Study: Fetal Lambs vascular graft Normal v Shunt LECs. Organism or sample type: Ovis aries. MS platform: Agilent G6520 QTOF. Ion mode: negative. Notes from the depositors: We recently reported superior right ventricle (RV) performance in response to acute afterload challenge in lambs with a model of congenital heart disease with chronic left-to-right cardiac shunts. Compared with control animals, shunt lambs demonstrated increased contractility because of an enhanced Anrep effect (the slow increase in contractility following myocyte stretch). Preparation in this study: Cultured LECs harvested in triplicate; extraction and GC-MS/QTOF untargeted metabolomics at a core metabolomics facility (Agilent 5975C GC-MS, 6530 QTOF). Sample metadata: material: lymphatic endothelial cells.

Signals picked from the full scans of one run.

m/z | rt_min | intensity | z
434.876 | 22.73 | 9.7e2 | -
134.973 | 22.73 | 9.4e2 | -
338.976 | 22.74 | 1.0e3 | -
318.895 | 22.74 | 9.5e2 | -
197.038 | 22.74 | 8.7e2 | -
176.929 | 22.76 | 1.3e3 | -
205.012 | 22.76 | 1.2e3 | -
325.184 | 22.76 | 9.3e2 | -
227.200 | 22.76 | 8.7e2 | -
250.018 | 22.78 | 9.0e2 | -
198.953 | 22.78 | 9.0e2 | -
413.856 | 22.79 | 1.1e3 | -
354.950 | 22.79 | 1.0e3 | -
430.836 | 22.79 | 1.0e3 | -
293.891 | 22.81 | 1.4e3 | -
256.236 | 22.81 | 1.2e3 | -
256.896 | 22.81 | 1.1e3 | -
138.940 | 22.83 | 9.5e2 | -
171.137 | 22.84 | 1.2e3 | -
191.011 | 22.84 | 1.2e3 | -
442.853 | 22.84 | 8.6e2 | -
458.900 | 22.86 | 9.8e2 | -
305.215 | 22.88 | 9.0e2 | -
198.956 | 22.88 | 8.6e2 | -
264.035 | 22.89 | 1.2e3 | -
201.025 | 22.89 | 1.1e3 | -
691.979 | 22.89 | 1.0e3 | -
265.035 | 22.91 | 1.3e3 | -
594.777 | 22.91 | 1.2e3 | -
278.944 | 22.93 | 1.3e3 | -
291.199 | 22.93 | 8.2e2 | -
158.920 | 22.94 | 9.1e2 | -
282.252 | 22.96 | 1.4e3 | -
168.963 | 22.96 | 9.0e2 | -
176.044 | 22.98 | 1.5e3 | -
462.900 | 22.98 | 9.4e2 | -
214.915 | 22.99 | 1.1e3 | -
442.011 | 22.99 | 1.1e3 | -
251.017 | 22.99 | 9.0e2 | -
234.922 | 23.01 | 1.1e3 | -
